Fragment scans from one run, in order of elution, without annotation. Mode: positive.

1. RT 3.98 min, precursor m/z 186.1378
Product m/z	Rel. Int.
75.024	0.074
89.039	0.100
93.035	0.053
95.015	0.061
119.973	0.063
126.042	0.063
127.094	0.205
128.955	0.063
135.935	0.044
145.104	0.059
145.922	0.052
159.006	0.044
163.115	1.000
164.116	0.161
167.011	0.046
174.201	0.052
181.129	0.327
182.124	0.094

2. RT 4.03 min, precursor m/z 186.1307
Product m/z	Rel. Int.
75.028	0.041
79.021	0.073
85.100	0.038
97.990	0.042
107.053	0.063
112.031	0.036
114.967	0.036
127.095	0.210
141.004	0.041
144.999	0.047
145.103	0.257
145.929	0.045
161.070	0.043
163.114	1.000
164.117	0.124
181.126	0.366
181.952	0.047
186.131	0.187

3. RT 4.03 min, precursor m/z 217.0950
Product m/z	Rel. Int.
113.022	0.568
119.057	0.676
131.085	1.000
163.143	0.568
175.009	0.811
182.956	0.513
184.957	0.811
185.005	0.676
186.079	0.784
200.167	0.784
202.094	0.568
204.958	0.540

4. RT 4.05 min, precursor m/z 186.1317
Product m/z	Rel. Int.
75.025	0.197
79.020	0.060
84.042	0.060
92.054	0.049
127.095	0.118
131.970	0.047
143.985	0.071
145.104	0.265
146.105	0.094
157.093	0.058
163.114	1.000
164.118	0.077
165.949	0.051
174.208	0.049
175.067	0.062
181.126	0.255
181.938	0.064
186.129	0.101

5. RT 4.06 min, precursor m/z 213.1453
Product m/z	Rel. Int.
76.999	0.074
89.059	0.110
97.098	0.050
116.006	0.061
125.990	0.069
131.932	0.048
138.039	0.106
149.942	0.045
151.023	0.054
159.007	0.054
171.137	0.054
190.982	0.080
195.121	0.069
198.003	0.121
205.041	0.043
213.144	1.000

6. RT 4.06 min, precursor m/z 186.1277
Product m/z	Rel. Int.
79.019	0.069
93.947	0.045
97.990	0.042
103.055	0.049
117.940	0.058
118.984	0.040
127.097	0.123
131.087	0.049
144.057	0.065
145.102	0.199
146.960	0.065
147.103	0.065
163.116	1.000
164.121	0.045
165.113	0.080
180.014	0.043
181.130	0.271
182.135	0.049

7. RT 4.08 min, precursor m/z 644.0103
Product m/z	Rel. Int.
172.942	0.075
311.030	0.087
315.069	0.084
371.972	0.075
379.045	0.125
386.902	0.099
424.831	0.087
431.024	0.075
442.332	0.119
450.005	0.084
479.979	0.081
533.475	0.116
580.488	0.093
594.535	0.072
602.024	0.180
640.985	0.078
641.497	0.110
644.017	1.000

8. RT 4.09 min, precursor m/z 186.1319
Product m/z	Rel. Int.
75.026	0.066
83.087	0.063
84.086	0.049
95.018	0.063
97.926	0.058
99.064	0.058
101.059	0.046
103.059	0.051
107.051	0.062
117.976	0.074
127.094	0.202
128.948	0.055
145.105	0.142
163.115	1.000
164.116	0.264
180.017	0.081
180.960	0.051
181.126	0.431

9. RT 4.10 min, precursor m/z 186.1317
Product m/z	Rel. Int.
78.003	0.038
90.042	0.040
99.063	0.093
102.094	0.040
107.053	0.045
108.039	0.042
108.059	0.045
114.969	0.040
117.981	0.044
127.093	0.141
145.104	0.312
146.981	0.045
163.116	1.000
164.113	0.104
169.156	0.040
181.124	0.419
182.126	0.041
186.131	0.295

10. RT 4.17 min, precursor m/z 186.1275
Product m/z	Rel. Int.
75.027	0.056
79.021	0.066
89.043	0.136
93.037	0.074
99.968	0.042
102.969	0.050
107.053	0.112
117.073	0.045
123.116	0.036
127.095	0.156
145.106	0.178
161.104	0.053
163.115	1.000
163.939	0.048
163.991	0.033
164.114	0.086
181.124	0.533
181.947	0.045

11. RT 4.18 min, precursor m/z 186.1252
Product m/z	Rel. Int.
93.037	0.030
95.017	0.037
99.064	0.037
125.033	0.039
127.093	0.115
128.922	0.048
143.996	0.102
144.963	0.033
145.106	0.266
145.930	0.043
147.102	0.036
153.953	0.026
163.114	1.000
163.941	0.042
164.120	0.030
169.017	0.037
181.127	0.158
181.959	0.059

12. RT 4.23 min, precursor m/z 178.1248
Product m/z	Rel. Int.
84.938	0.051
91.058	0.071
119.050	0.144
120.061	0.096
121.040	0.054
134.034	0.056
135.074	0.062
141.956	0.056
147.112	0.062
150.017	0.056
170.967	0.104
178.122	1.000

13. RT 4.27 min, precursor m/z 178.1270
Product m/z	Rel. Int.
91.051	0.300
119.043	0.357
119.085	0.400
120.052	0.943
133.972	0.300
140.952	0.286
147.987	0.286
153.940	0.357
154.944	1.000
167.099	0.514
168.032	0.429

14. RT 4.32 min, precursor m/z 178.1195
Product m/z	Rel. Int.
91.053	1.000
118.088	0.472
119.049	0.793
152.968	0.396
154.945	0.321
162.061	0.396
172.956	0.528

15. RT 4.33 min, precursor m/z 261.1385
Product m/z	Rel. Int.
103.981	0.378
149.932	0.378
171.065	0.756
172.996	0.489
219.984	0.356
228.949	0.711
229.031	0.445
234.197	0.600
239.059	0.822
259.124	1.000

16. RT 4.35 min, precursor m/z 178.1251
Product m/z	Rel. Int.
97.991	0.081
118.923	0.091
119.047	0.391
120.053	0.066
127.976	0.062
134.010	0.091
137.061	0.066
142.966	0.094
148.976	0.100
174.986	0.078
178.123	1.000

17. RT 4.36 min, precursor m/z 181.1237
Product m/z	Rel. Int.
90.949	0.081
93.070	0.108
125.024	0.057
141.958	0.101
149.019	0.081
158.026	0.101
159.970	0.151
170.059	0.108
181.122	1.000

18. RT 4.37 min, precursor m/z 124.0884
Product m/z	Rel. Int.
90.948	0.036
107.089	0.077
115.962	0.053
124.088	1.000

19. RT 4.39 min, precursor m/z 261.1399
Product m/z	Rel. Int.
129.066	0.550
131.063	1.000
155.979	0.575
208.029	0.575
225.183	0.550
236.954	0.725
253.912	0.750

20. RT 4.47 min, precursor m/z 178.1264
Product m/z	Rel. Int.
91.054	0.051
92.060	0.026
105.067	0.044
119.051	0.148
119.959	0.038
136.933	0.040
147.033	0.031
149.006	0.038
154.945	0.042
175.117	0.023
178.123	1.000

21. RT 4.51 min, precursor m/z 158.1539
Product m/z	Rel. Int.
102.091	0.048
106.993	0.041
114.034	0.060
114.972	0.103
117.931	0.055
128.949	0.048
136.022	0.080
158.155	1.000

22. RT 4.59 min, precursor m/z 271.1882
Product m/z	Rel. Int.
109.046	0.090
125.034	0.046
152.012	0.066
177.010	0.061
195.127	0.090
226.898	0.049
248.015	0.056
248.977	0.064
255.157	0.077
271.190	1.000

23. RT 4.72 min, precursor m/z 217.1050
Product m/z	Rel. Int.
80.950	0.080
113.962	0.044
131.976	0.074
158.933	0.077
169.956	0.088
194.984	0.066
196.062	0.066
217.102	1.000

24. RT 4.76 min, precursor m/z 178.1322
Product m/z	Rel. Int.
119.050	1.000
124.047	0.283
139.996	0.191
161.988	0.267
175.097	0.191

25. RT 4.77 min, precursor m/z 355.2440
Product m/z	Rel. Int.
95.086	0.131
121.101	0.099
147.088	0.128
151.076	0.080
166.060	0.135
182.096	0.090
225.183	0.083
235.069	0.087
258.997	0.119
266.969	0.109
272.133	0.112
293.173	0.087
300.224	0.087
313.291	0.087
331.130	0.087
353.176	0.151
353.228	0.141
355.242	1.000

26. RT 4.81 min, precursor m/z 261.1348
Product m/z	Rel. Int.
113.059	0.594
125.035	0.594
151.117	0.811
175.214	0.432
183.975	0.513
199.169	1.000
203.966	0.865
225.191	0.513
228.083	0.648

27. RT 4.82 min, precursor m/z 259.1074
Product m/z	Rel. Int.
87.080	0.727
99.990	0.432
151.054	0.750
152.047	0.705
169.107	0.705
182.132	0.523
198.988	0.500
210.931	0.477
213.767	0.568
218.125	0.477
240.267	1.000

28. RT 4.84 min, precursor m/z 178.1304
Product m/z	Rel. Int.
78.054	0.569
114.974	0.397
118.069	0.483
119.049	1.000
120.048	0.862
138.977	0.535
148.087	0.466
154.943	0.345
161.106	0.362
172.952	0.552

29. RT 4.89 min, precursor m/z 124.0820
Product m/z	Rel. Int.
98.019	0.633
107.058	0.483
113.969	1.000
114.936	0.350

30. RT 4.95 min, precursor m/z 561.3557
Product m/z	Rel. Int.
123.065	0.073
145.094	0.089
169.104	0.116
175.131	0.155
191.044	0.079
243.094	0.109
307.998	0.116
323.158	0.073
355.212	0.096
389.053	0.076
399.999	0.092
412.919	0.083
441.691	0.102
497.146	0.086
500.874	0.086
504.884	0.076
519.045	0.076
561.361	1.000

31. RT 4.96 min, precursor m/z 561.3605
Product m/z	Rel. Int.
176.930	0.100
197.961	0.085
233.174	0.066
291.216	0.076
321.203	0.082
361.186	0.069
385.233	0.066
392.021	0.082
423.103	0.066
425.216	0.076
437.189	0.079
500.336	0.063
504.149	0.063
506.073	0.069
518.830	0.073
524.259	0.076
557.710	0.076
561.358	1.000

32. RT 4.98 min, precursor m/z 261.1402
Product m/z	Rel. Int.
110.973	0.500
123.119	0.525
140.034	1.000
168.989	0.525
231.105	0.600
241.854	0.700
245.006	0.400

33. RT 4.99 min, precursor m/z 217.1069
Product m/z	Rel. Int.
133.103	0.076
134.074	0.052
153.016	0.081
170.985	0.050
194.033	0.074
194.942	0.048
197.974	0.045
203.035	0.098
204.127	0.112
206.173	0.102
217.103	1.000

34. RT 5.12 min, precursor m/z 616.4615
Product m/z	Rel. Int.
175.135	0.381
212.913	0.477
243.936	0.352
245.942	0.598
246.921	0.557
247.934	0.393
248.912	0.368
269.937	0.477
274.930	0.368
287.951	0.406
331.951	0.598
349.961	0.414
393.972	1.000
475.992	0.372
477.994	0.603
540.002	0.427
558.016	0.427
616.468	0.603

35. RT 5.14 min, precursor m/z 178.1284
Product m/z	Rel. Int.
91.057	0.262
119.047	1.000
136.023	0.375
136.932	0.475
146.959	0.262
149.066	0.400
153.935	0.238
154.941	0.262
160.068	0.262

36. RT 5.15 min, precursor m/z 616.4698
Product m/z	Rel. Int.
117.093	0.443
229.920	0.409
244.926	0.391
245.938	0.691
247.934	0.452
248.918	0.652
252.929	0.430
267.941	0.400
269.935	0.644
274.935	0.469
288.930	0.409
289.941	0.404
290.929	0.522
331.956	0.557
333.955	0.430
393.976	0.439
477.990	0.487
540.008	1.000

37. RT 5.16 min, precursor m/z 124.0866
Product m/z	Rel. Int.
113.966	0.054
124.086	1.000

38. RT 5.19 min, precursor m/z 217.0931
Product m/z	Rel. Int.
135.927	0.680
148.109	0.680
211.991	1.000

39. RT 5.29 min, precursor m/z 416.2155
Product m/z	Rel. Int.
118.989	0.022
119.086	1.000
120.091	0.121
129.054	0.031
135.080	0.131
147.066	0.043
281.136	0.021
416.210	0.033

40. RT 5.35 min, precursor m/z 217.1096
Product m/z	Rel. Int.
100.112	0.066
132.974	0.045
159.099	0.066
174.955	0.045
189.128	0.045
192.955	0.049
207.975	0.049
217.107	1.000

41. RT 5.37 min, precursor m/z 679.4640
Product m/z	Rel. Int.
231.918	0.057
302.160	0.035
319.086	0.027
333.908	0.030
350.256	0.027
413.948	0.034
437.201	0.044
453.162	0.034
463.102	0.046
532.082	0.027
536.550	0.030
539.279	0.037
594.745	0.046
634.116	0.029
635.996	0.050
675.850	0.034
676.847	0.030
679.462	1.000

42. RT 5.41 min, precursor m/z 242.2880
Product m/z	Rel. Int.
81.033	0.763
115.075	0.763
123.116	0.737
132.963	0.632
145.017	0.527
151.986	1.000
156.889	0.605
176.962	0.527
178.000	0.816
183.175	0.605
194.075	0.500
200.083	0.579
200.119	0.737
218.119	0.921

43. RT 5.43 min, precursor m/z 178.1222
Product m/z	Rel. Int.
119.050	0.240
128.941	0.037
139.038	0.052
178.124	1.000

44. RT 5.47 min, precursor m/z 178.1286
Product m/z	Rel. Int.
115.999	0.667
119.050	1.000
120.057	0.975
150.098	0.616
154.947	0.847
172.952	0.924

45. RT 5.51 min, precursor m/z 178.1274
Product m/z	Rel. Int.
91.038	0.115
91.057	0.136
103.074	0.147
119.049	1.000
120.047	0.183
134.011	0.120
151.099	0.152
159.974	0.162
160.121	0.131
169.973	0.147

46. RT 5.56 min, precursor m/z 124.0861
Product m/z	Rel. Int.
123.092	0.052
124.039	0.160
124.064	0.062
124.085	1.000

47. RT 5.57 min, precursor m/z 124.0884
Product m/z	Rel. Int.
79.054	0.039
107.030	0.052
113.963	0.054
124.087	1.000

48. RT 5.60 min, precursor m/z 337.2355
Product m/z	Rel. Int.
109.099	0.079
136.931	0.069
142.943	0.063
149.896	0.066
179.065	0.063
210.004	0.063
236.103	0.054
237.141	0.085
251.158	0.094
255.214	0.069
262.194	0.079
266.143	0.079
269.216	0.054
282.928	0.094
315.716	0.079
335.141	0.054
335.167	0.054
337.233	1.000

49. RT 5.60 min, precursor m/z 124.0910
Product m/z	Rel. Int.
84.044	0.055
107.061	0.087
124.087	1.000

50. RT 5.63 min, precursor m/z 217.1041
Product m/z	Rel. Int.
115.943	0.104
150.934	0.098
152.096	0.107
187.001	0.058
199.106	0.073
217.103	1.000

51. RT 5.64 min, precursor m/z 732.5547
Product m/z	Rel. Int.
175.133	0.514
187.108	0.158
233.172	0.486
236.195	0.185
259.078	0.171
260.989	0.164
400.258	0.226
430.073	0.212
488.276	0.164
495.042	0.192
497.268	0.212
632.335	0.199
650.663	0.158
693.220	0.144
697.310	0.185
715.527	0.219
728.985	0.199
732.547	1.000

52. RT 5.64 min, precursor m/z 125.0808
Product m/z	Rel. Int.
84.962	1.000

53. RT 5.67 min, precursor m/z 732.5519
Product m/z	Rel. Int.
80.947	0.082
99.081	0.094
117.091	0.164
126.021	0.094
175.133	0.211
176.141	0.145
188.886	0.141
349.029	0.090
357.135	0.105
400.146	0.133
407.293	0.090
539.710	0.086
633.771	0.082
643.269	0.086
669.046	0.121
692.984	0.113
717.500	0.102
732.553	1.000

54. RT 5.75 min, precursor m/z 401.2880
Product m/z	Rel. Int.
115.960	0.073
145.025	0.109
157.013	0.083
219.213	0.112
220.909	0.077
297.186	0.083
303.143	0.105
324.339	0.105
336.994	0.086
366.990	0.077
377.001	0.172
381.257	0.089
382.038	0.077
383.162	0.182
390.659	0.083
390.979	0.089
399.260	0.105
401.288	1.000

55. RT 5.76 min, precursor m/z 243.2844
Product m/z	Rel. Int.
159.009	0.225
159.066	0.276
190.971	0.194
194.040	0.184
206.012	0.480
206.936	0.245
216.128	0.204
228.911	0.204
230.109	0.225
243.286	1.000

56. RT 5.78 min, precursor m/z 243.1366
Product m/z	Rel. Int.
80.057	0.074
85.101	0.099
93.062	0.054
112.049	0.077
149.133	0.051
181.149	0.048
200.075	0.045
202.989	0.045
215.026	0.051
215.989	0.071
226.120	0.082
243.135	1.000

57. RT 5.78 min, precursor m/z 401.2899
Product m/z	Rel. Int.
115.960	0.180
142.987	0.085
179.017	0.093
184.014	0.072
197.075	0.085
211.026	0.069
243.082	0.069
289.256	0.066
337.192	0.064
339.204	0.119
343.239	0.066
356.996	0.233
367.008	0.133
369.012	0.064
381.234	0.080
399.243	0.143
399.369	0.074
401.285	1.000

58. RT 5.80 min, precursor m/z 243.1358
Product m/z	Rel. Int.
83.087	0.048
85.099	0.088
86.098	0.059
128.034	0.048
131.974	0.057
133.097	0.038
157.969	0.059
174.954	0.059
178.972	0.067
227.199	0.040
243.134	1.000

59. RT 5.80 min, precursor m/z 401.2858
Product m/z	Rel. Int.
143.017	0.068
151.941	0.070
243.929	0.076
268.172	0.065
278.038	0.070
283.036	0.089
305.250	0.068
336.208	0.070
345.001	0.070
358.008	0.073
358.989	0.081
363.081	0.135
369.210	0.065
376.996	0.068
379.001	0.078
382.016	0.084
399.257	0.143
401.288	1.000

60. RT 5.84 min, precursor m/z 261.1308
Product m/z	Rel. Int.
150.069	0.064
155.101	0.089
201.029	0.102
259.113	0.051
261.131	1.000

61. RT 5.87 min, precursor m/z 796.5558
Product m/z	Rel. Int.
136.926	0.500
186.080	0.583
344.993	0.750
390.063	0.500
432.247	1.000
444.066	0.694
473.898	0.583
513.045	0.528
536.165	0.666
573.047	0.722
600.435	0.888
643.993	0.750
659.002	0.694
699.378	0.666
703.938	0.805
713.967	0.583
751.813	0.694
759.881	0.528

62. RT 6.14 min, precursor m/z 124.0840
Product m/z	Rel. Int.
123.043	0.060
123.092	0.142
124.036	0.081
124.087	1.000

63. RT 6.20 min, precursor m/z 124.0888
Product m/z	Rel. Int.
79.054	0.031
124.087	1.000

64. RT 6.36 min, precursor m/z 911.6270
Product m/z	Rel. Int.
117.091	0.049
171.108	0.054
216.918	0.049
261.162	0.043
293.212	0.060
319.004	0.043
362.178	0.037
460.207	0.041
486.389	0.037
495.867	0.058
515.087	0.054
547.503	0.056
661.198	0.045
673.336	0.049
718.658	0.047
728.091	0.039
909.585	0.049
911.635	1.000

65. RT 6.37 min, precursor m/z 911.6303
Product m/z	Rel. Int.
115.078	0.034
198.125	0.065
303.191	0.040
392.968	0.033
481.222	0.029
551.360	0.030
553.880	0.030
569.310	0.037
639.229	0.044
652.364	0.033
652.996	0.029
658.384	0.044
871.071	0.029
887.106	0.033
907.696	0.033
908.387	0.029
908.682	0.098
911.633	1.000

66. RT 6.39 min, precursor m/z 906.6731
Product m/z	Rel. Int.
117.092	0.789
164.932	0.404
177.104	0.673
257.066	0.346
349.000	0.481
349.254	1.000
376.866	0.596
455.720	0.461
548.199	0.365
593.071	0.385
639.488	0.558
675.037	0.365
755.229	0.385
846.080	0.442
891.053	0.327
903.569	0.404
905.082	0.327
906.678	0.558

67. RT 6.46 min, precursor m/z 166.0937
Product m/z	Rel. Int.
81.042	0.118
121.063	0.066
124.087	0.538
166.097	1.000

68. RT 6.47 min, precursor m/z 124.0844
Product m/z	Rel. Int.
83.058	0.030
124.086	1.000

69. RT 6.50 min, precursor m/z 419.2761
Product m/z	Rel. Int.
121.103	0.085
165.137	0.069
173.078	0.057
219.156	0.106
231.032	0.051
242.284	0.060
300.194	0.088
308.991	0.103
419.279	1.000

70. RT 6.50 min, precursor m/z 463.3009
Product m/z	Rel. Int.
87.079	0.070
156.082	0.089
200.106	0.124
205.114	0.073
319.145	0.054
321.242	0.073
321.975	0.070
376.228	0.095
379.079	0.083
391.020	0.063
403.953	0.070
422.980	0.086
463.301	1.000

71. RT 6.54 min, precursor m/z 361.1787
Product m/z	Rel. Int.
77.002	0.071
80.945	0.075
159.049	0.068
169.221	0.085
189.064	0.058
221.028	0.078
223.091	0.109
255.234	0.095
269.275	0.058
326.406	0.085
335.956	0.058
344.196	0.068
359.197	0.075
359.249	0.129
359.287	0.092
361.175	1.000

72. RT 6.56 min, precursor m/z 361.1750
Product m/z	Rel. Int.
87.045	0.861
163.080	0.604
164.066	0.628
167.174	0.698
171.136	0.628
176.982	0.721
188.988	0.558
195.143	0.558
199.066	0.651
263.095	0.628
267.268	0.604
331.757	0.558
337.125	0.744
341.245	1.000
344.252	0.581
357.087	0.698
359.203	0.768
359.266	0.744

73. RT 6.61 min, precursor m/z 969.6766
Product m/z	Rel. Int.
163.149	0.080
175.140	0.174
190.993	0.057
194.982	0.071
195.025	0.063
242.873	0.083
277.085	0.085
303.680	0.054
311.142	0.091
389.179	0.083
458.833	0.068
558.258	0.066
683.398	0.077
710.934	0.074
735.445	0.057
948.689	0.057
965.722	0.108
969.670	1.000

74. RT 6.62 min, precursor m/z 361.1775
Product m/z	Rel. Int.
77.004	0.103
82.942	0.053
133.033	0.138
135.021	0.055
192.988	0.051
195.127	0.064
207.178	0.046
324.237	0.059
331.234	0.086
345.354	0.070
359.257	0.057
361.178	1.000

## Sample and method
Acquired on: maXis
Study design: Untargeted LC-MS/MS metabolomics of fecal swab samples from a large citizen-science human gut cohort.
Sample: run type: blank
Project: AmericanGut3K dataset
